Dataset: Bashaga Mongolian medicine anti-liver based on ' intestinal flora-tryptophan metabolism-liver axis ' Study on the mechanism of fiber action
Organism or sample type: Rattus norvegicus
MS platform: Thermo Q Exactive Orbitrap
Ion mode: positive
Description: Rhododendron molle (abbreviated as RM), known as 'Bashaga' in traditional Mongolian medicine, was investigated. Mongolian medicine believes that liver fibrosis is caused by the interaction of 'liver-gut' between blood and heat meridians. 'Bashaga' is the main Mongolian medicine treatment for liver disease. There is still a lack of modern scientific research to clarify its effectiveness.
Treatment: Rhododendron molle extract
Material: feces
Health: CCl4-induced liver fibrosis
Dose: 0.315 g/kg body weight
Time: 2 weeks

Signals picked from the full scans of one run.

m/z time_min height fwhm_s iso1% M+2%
529.3497 5.69 6.8e5 26 - -
535.3239 5.69 6.1e5 13 - -
515.2974 5.69 6.0e5 8 - -
443.2776 5.69 5.8e5 19 - -
609.3973 5.69 5.6e5 11 - -
123.1170 5.69 5.3e5 28 - -
472.2736 5.69 4.9e5 11 - -
491.2982 5.69 4.8e5 19 - -
533.3084 5.69 4.7e5 17 - -
447.3459 5.69 4.5e5 19 - -
561.3396 5.69 4.3e5 17 - -
165.1274 5.69 4.3e5 15 - -
529.3137 5.69 4.1e5 19 - -
681.4545 5.69 4.0e5 17 - -
317.2676 5.69 4.0e5 11 - -
509.3083 5.69 3.8e5 21 - -
615.3146 5.69 3.6e5 23 - -
545.3080 5.69 3.4e5 19 - -
563.3548 5.69 3.1e5 26 - -
511.3398 5.69 2.3e5 13 - -
179.1430 5.69 2.2e5 19 - -
399.3258 5.73 1.1e6 23 - -
445.3307 5.73 1.1e6 25 - -
495.3078 5.73 9.0e5 17 - -
223.1689 5.73 8.4e5 10 - -
381.3149 5.73 8.3e5 13 - -
328.2839 5.73 8.1e5 13 - -
351.2137 5.73 6.2e5 6 - -
335.2577 5.76 2.3e6 6 - -
177.1637 5.76 1.9e6 13 - -
158.1540 5.76 1.4e6 8 - -
464.3364 5.76 9.6e5 8 - -
311.2212 5.76 7.7e5 17 - -
317.2474 5.76 7.5e5 11 - -
162.0548 5.76 5.5e5 10 - -
466.3350 5.76 5.1e5 11 - -
440.2645 5.76 3.9e5 8 - -
584.3268 5.76 3.7e5 11 - -
464.3193 5.76 3.2e5 17 - -
154.0049 5.76 3.1e5 25 - -
111.9847 5.76 2.6e5 11 - -
635.3195 5.80 2.6e6 8 35 -
330.2999 5.80 1.9e6 11 25 -
305.1854 5.80 1.8e6 11 31 -
432.3096 5.80 1.4e6 8 42 -
318.1592 5.80 1.1e6 6 - -
593.3326 5.80 8.1e5 13 38 -
293.1857 5.80 7.9e5 6 - -
156.1204 5.80 7.4e5 97 - -
694.3103 5.80 4.2e5 9 - -
654.2866 5.80 3.3e5 9 - -
309.2419 5.80 3.0e5 14 - -
405.2633 5.80 3.0e5 15 - -
259.2055 5.80 3.0e5 49 - -
496.3626 5.80 2.3e5 13 - -
294.2142 5.80 2.2e5 34 - -
488.3729 5.84 1.4e6 11 34 -
225.1484 5.84 1.2e6 11 - -
470.3629 5.84 1.0e6 11 - -
458.3345 5.84 9.7e5 13 - -
755.4903 5.84 2.7e5 9 - -
522.3575 5.87 1.6e6 9 32 -
258.2790 5.87 8.9e5 12 - -
504.3472 5.87 8.3e5 7 - -
540.3679 5.87 7.6e5 13 - -
167.0703 5.87 4.7e5 10 - -
505.3513 5.87 4.7e5 10 - -
155.9931 5.87 2.5e5 21 - -
413.2659 5.91 1.4e6 10 - -
327.2680 5.91 9.7e5 12 - -
351.2299 5.91 3.5e5 13 - -
240.2684 5.91 3.2e5 17 - -
281.2110 5.91 3.2e5 17 - -
483.3100 5.97 2.5e6 10 33 -
256.1455 5.97 2.4e6 8 - -
139.0179 5.97 1.7e6 8 - -
470.2754 5.97 1.5e6 8 24 -
316.3207 5.97 1.2e6 6 - -
531.3654 5.97 1.0e6 10 - -
264.1318 5.97 8.3e5 8 - -
455.2773 5.97 8.1e5 21 - -
563.3379 5.97 7.8e5 8 - -
123.0405 5.97 7.5e5 8 - -
416.3367 5.97 7.5e5 6 - -
200.2275 5.97 7.2e5 12 - -
200.2470 5.97 6.9e5 77 - -
276.6589 5.97 6.9e5 10 - -
537.3398 5.97 6.7e5 12 - -
529.3499 5.97 6.5e5 34 - -
519.3658 5.97 6.3e5 15 - -
274.2739 5.97 4.7e5 10 - -
336.2379 5.97 4.3e5 15 - -
407.2786 5.97 4.1e5 8 - -
172.9564 5.97 4.1e5 28 - -
200.2450 5.97 4.0e5 15 - -
364.2327 5.97 3.9e5 15 - -
153.0110 5.97 3.9e5 75 - -
172.2060 5.97 3.8e5 12 - -
438.3081 5.97 3.8e5 17 - -
485.2886 5.97 3.8e5 40 - -
